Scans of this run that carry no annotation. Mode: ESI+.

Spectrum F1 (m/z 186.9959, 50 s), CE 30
<pre>
60.082[20];
63.975[6];
98.985[27];
104.993[100];
140.995[17];
145.097[63]
</pre>

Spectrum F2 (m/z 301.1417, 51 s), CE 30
<pre>
240.233[55];
284.027[38];
287.076[41];
301.141[100]
</pre>

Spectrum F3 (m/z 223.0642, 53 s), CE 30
<pre>
57.071[13];
81.954[15];
83.001[14];
92.102[26];
149.024[100];
164.930[21];
223.064[23]
</pre>

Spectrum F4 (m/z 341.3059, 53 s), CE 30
<pre>
91.055[92];
112.883[76];
135.040[74];
212.147[100];
254.836[83];
327.295[76];
341.303[85]
</pre>

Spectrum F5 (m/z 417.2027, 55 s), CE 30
<pre>
50.569[7];
59.061[100];
67.044[6];
71.221[6];
85.651[6];
94.645[7];
333.179[7]
</pre>

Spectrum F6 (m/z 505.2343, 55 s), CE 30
<pre>
59.061[100];
59.709[6];
66.162[7];
88.171[7];
117.291[7];
377.474[8]
</pre>

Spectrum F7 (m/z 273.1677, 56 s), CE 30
<pre>
65.685[12];
70.955[16];
89.321[15];
92.102[17];
105.338[14];
126.444[15];
199.292[14];
273.167[100]
</pre>

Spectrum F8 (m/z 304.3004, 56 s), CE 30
<pre>
58.066[22];
91.055[28];
92.101[30];
92.106[31];
116.058[23];
170.084[26];
304.300[100]
</pre>

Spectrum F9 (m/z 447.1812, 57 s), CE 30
<pre>
63.456[8];
63.810[8];
91.055[100];
104.504[8];
105.034[23];
145.309[8];
147.543[8];
207.603[9];
273.535[8]
</pre>

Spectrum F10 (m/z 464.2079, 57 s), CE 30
<pre>
63.966[22];
91.055[100];
92.104[46];
116.052[20];
213.179[27];
269.167[25];
443.288[24]
</pre>

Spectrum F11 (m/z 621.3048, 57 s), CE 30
<pre>
92.103[100];
126.167[58];
181.821[59];
213.985[87];
532.257[69];
569.215[62]
</pre>

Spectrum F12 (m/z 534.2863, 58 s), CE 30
<pre>
59.016[19];
70.064[15];
71.020[18];
88.113[100];
122.088[21];
141.026[21];
207.027[20];
235.292[21];
277.923[22]
</pre>

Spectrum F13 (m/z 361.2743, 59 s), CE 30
<pre>
59.061[100];
79.885[76];
116.028[83];
283.754[88];
305.712[91];
308.289[91]
</pre>

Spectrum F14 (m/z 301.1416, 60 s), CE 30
<pre>
67.962[56];
92.105[60];
138.998[56];
301.141[100]
</pre>

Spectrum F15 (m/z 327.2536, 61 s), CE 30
<pre>
74.090[32];
75.907[28];
95.086[36];
98.985[100];
109.102[40];
129.101[38];
303.259[34]
</pre>

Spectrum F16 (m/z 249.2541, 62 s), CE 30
<pre>
71.383[7];
118.123[47];
132.139[100];
172.221[8]
</pre>

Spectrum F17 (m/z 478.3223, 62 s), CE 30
<pre>
98.947[7];
99.947[6];
118.099[7];
122.031[7];
135.080[8];
209.117[9];
414.331[8];
478.322[100]
</pre>

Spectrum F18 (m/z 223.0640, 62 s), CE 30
<pre>
65.468[11];
69.329[10];
70.618[10];
80.353[11];
92.102[26];
149.024[100]
</pre>

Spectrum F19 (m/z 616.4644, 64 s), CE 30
<pre>
58.985[79];
95.924[100];
211.094[97];
318.799[97]
</pre>

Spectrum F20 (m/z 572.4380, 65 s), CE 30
<pre>
51.971[57];
92.101[100];
92.106[74];
134.028[66];
158.161[67];
192.238[71];
394.082[71]
</pre>

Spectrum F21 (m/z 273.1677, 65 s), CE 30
<pre>
73.105[13];
92.105[26];
148.886[18];
173.842[13];
273.167[100]
</pre>

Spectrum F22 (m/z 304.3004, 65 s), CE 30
<pre>
51.860[34];
71.575[41];
91.055[92];
139.113[43];
186.511[47];
304.304[100]
</pre>

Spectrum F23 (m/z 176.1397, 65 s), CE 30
<pre>
99.945[34];
112.991[36];
116.107[37];
118.086[100]
</pre>

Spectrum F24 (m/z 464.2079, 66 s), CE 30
<pre>
64.034[36];
91.055[98];
92.100[50];
92.105[100];
100.910[41];
126.922[48];
250.770[45];
450.965[50]
</pre>

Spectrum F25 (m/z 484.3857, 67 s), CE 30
<pre>
89.060[100];
96.017[45];
133.086[83];
135.081[65];
324.117[48];
434.094[52]
</pre>

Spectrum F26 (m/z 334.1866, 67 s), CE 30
<pre>
54.905[64];
92.103[100];
177.012[85];
220.266[86];
247.248[96]
</pre>

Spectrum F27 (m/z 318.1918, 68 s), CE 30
<pre>
50.634[75];
53.305[72];
58.818[74];
62.024[72];
77.179[78];
223.526[89];
241.571[100];
253.719[90]
</pre>

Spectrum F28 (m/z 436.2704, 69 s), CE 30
<pre>
52.008[34];
55.983[28];
59.079[29];
91.065[32];
92.107[39];
209.117[100];
361.049[42]
</pre>

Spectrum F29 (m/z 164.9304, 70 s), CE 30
<pre>
61.903[8];
62.983[18];
92.957[9];
95.086[21];
101.009[33];
109.101[10];
119.019[55];
123.081[20];
124.024[11];
137.030[10];
142.035[100];
147.081[15];
160.046[19];
164.930[89]
</pre>

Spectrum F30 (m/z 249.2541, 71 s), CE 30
<pre>
51.940[4];
64.931[4];
118.123[43];
132.139[100]
</pre>

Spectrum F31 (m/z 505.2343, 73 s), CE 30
<pre>
50.559[8];
55.888[9];
58.642[8];
59.061[100];
61.594[9];
128.099[10];
284.472[10]
</pre>

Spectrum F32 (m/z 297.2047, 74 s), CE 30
<pre>
87.110[48];
92.105[100];
121.101[61];
137.842[52];
225.074[56];
238.220[61]
</pre>

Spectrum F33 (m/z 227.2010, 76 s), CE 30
<pre>
57.071[38];
67.991[32];
84.082[90];
92.103[53];
93.070[40];
95.086[63];
99.099[35];
121.101[43];
123.081[65];
127.123[100];
148.907[41];
191.243[40];
227.199[41]
</pre>

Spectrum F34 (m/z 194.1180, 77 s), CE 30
<pre>
53.921[10];
64.920[10];
86.123[13];
135.044[22];
148.937[11];
152.071[12];
176.106[19];
184.859[13];
194.118[100]
</pre>

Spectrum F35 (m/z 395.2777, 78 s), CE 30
<pre>
52.916[20];
59.061[32];
91.092[20];
203.964[23];
345.750[29];
395.276[100]
</pre>

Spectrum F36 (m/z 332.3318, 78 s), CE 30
<pre>
91.055[31];
92.101[41];
92.106[21];
119.086[82];
270.743[22];
298.015[23];
323.688[25];
332.330[100]
</pre>

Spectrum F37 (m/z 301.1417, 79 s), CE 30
<pre>
51.019[39];
77.094[38];
92.104[64];
301.139[100]
</pre>

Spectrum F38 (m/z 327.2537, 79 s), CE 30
<pre>
61.915[39];
63.981[44];
73.917[38];
92.102[45];
98.985[71];
129.054[100];
291.022[51];
320.031[56]
</pre>

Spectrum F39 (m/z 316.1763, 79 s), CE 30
<pre>
52.405[80];
53.312[78];
73.162[96];
114.923[94];
174.031[100];
195.013[98]
</pre>

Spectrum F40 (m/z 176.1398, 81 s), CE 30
<pre>
57.419[39];
67.933[44];
92.104[38];
95.551[41];
100.372[46];
118.087[100];
135.513[48]
</pre>

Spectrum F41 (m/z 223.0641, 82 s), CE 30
<pre>
92.104[32];
113.096[13];
149.024[100]
</pre>

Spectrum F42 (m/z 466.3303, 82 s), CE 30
<pre>
52.023[27];
74.949[34];
92.103[83];
104.107[98];
191.107[57];
240.100[38];
466.329[100]
</pre>

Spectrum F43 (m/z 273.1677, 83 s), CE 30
<pre>
57.003[17];
70.035[19];
92.101[23];
92.106[24];
139.031[20];
261.885[23];
273.165[100]
</pre>

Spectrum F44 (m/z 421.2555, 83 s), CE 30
<pre>
59.061[100];
62.231[21];
63.090[20];
81.734[29];
83.266[23];
88.171[26];
90.825[23];
91.645[22];
109.834[31];
339.926[24]
</pre>

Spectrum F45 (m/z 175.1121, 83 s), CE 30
<pre>
60.057[80];
70.066[51];
92.103[91];
98.984[49];
116.071[60];
119.086[100];
168.987[39];
175.110[70]
</pre>

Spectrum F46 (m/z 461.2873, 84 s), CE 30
<pre>
51.934[18];
59.061[100];
92.101[29];
342.958[27]
</pre>

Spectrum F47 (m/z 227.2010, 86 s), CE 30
<pre>
84.081[91];
95.086[100];
97.902[43];
106.016[42];
109.066[68];
109.101[60];
111.044[51];
123.081[87];
127.123[44];
135.117[54];
227.201[57]
</pre>

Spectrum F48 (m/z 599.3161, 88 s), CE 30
<pre>
53.004[12];
59.061[100];
131.855[14];
284.023[15];
378.800[15];
473.799[17];
535.799[15]
</pre>

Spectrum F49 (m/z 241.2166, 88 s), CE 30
<pre>
69.879[7];
88.910[7];
92.103[18];
98.976[100];
99.943[8];
111.081[9];
116.986[43];
124.994[8];
134.997[13];
140.002[9];
158.013[18];
196.036[8]
</pre>

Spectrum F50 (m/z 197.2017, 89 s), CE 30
<pre>
61.962[16];
71.087[20];
95.086[47];
109.102[19];
109.943[19];
123.091[21];
137.096[32];
139.076[24];
197.200[100]
</pre>

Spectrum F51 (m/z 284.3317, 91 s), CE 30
<pre>
77.913[3];
92.059[4];
92.101[6];
92.106[4];
98.035[4];
220.900[4];
244.194[4];
284.331[100]
</pre>

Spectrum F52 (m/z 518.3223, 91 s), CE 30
<pre>
56.955[39];
92.104[100];
104.108[73];
442.923[52];
448.160[51];
448.222[49];
459.244[67]
</pre>

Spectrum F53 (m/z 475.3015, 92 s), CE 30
<pre>
58.036[17];
59.061[100];
92.102[66];
246.737[28];
307.110[52];
320.658[22];
347.144[27];
356.763[21];
363.171[58]
</pre>

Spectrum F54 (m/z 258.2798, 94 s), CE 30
<pre>
58.066[31];
71.086[15];
92.102[32];
142.945[16];
211.158[16];
248.285[19];
258.279[100]
</pre>

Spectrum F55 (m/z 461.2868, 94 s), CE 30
<pre>
59.061[100];
59.064[26];
81.918[30];
92.104[62];
413.865[34]
</pre>

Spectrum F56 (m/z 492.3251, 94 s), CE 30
<pre>
51.457[75];
65.580[83];
81.123[90];
99.470[88];
108.845[85];
122.764[100];
135.554[87];
139.602[90];
283.038[96]
</pre>

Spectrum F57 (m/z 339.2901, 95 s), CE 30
<pre>
74.013[69];
83.086[85];
86.928[70];
140.839[85];
339.288[100]
</pre>

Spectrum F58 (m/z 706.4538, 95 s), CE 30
<pre>
54.015[65];
92.105[100];
140.878[89];
173.066[84];
203.956[80];
552.574[90]
</pre>

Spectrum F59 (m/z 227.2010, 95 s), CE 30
<pre>
60.013[35];
81.071[46];
84.081[65];
95.086[100];
109.102[47];
121.101[57];
123.081[71];
127.124[55];
169.086[50];
227.200[43]
</pre>

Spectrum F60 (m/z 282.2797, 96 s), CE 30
<pre>
57.969[25];
62.943[28];
75.067[29];
92.105[100];
242.134[32];
282.277[80]
</pre>

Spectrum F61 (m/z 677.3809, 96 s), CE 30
<pre>
59.061[100];
60.055[18];
60.984[19];
92.104[44];
97.927[22];
246.274[21];
422.165[22];
434.079[26]
</pre>

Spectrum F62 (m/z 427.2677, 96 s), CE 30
<pre>
58.940[28];
59.061[100];
71.069[32];
92.104[50];
156.039[88];
169.047[61];
176.894[34];
268.149[38]
</pre>

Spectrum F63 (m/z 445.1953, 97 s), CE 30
<pre>
59.061[100];
92.101[33];
92.107[14];
135.098[11];
142.948[82];
148.036[11];
154.033[11];
389.918[12];
431.467[12]
</pre>

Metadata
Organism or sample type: Homo sapiens
Instrument: Thermo Q Exactive Orbitrap
Extract: methanol
Method: positive ion mode, C18 reversed phase
Material: melanoma cells
Strain: A375
This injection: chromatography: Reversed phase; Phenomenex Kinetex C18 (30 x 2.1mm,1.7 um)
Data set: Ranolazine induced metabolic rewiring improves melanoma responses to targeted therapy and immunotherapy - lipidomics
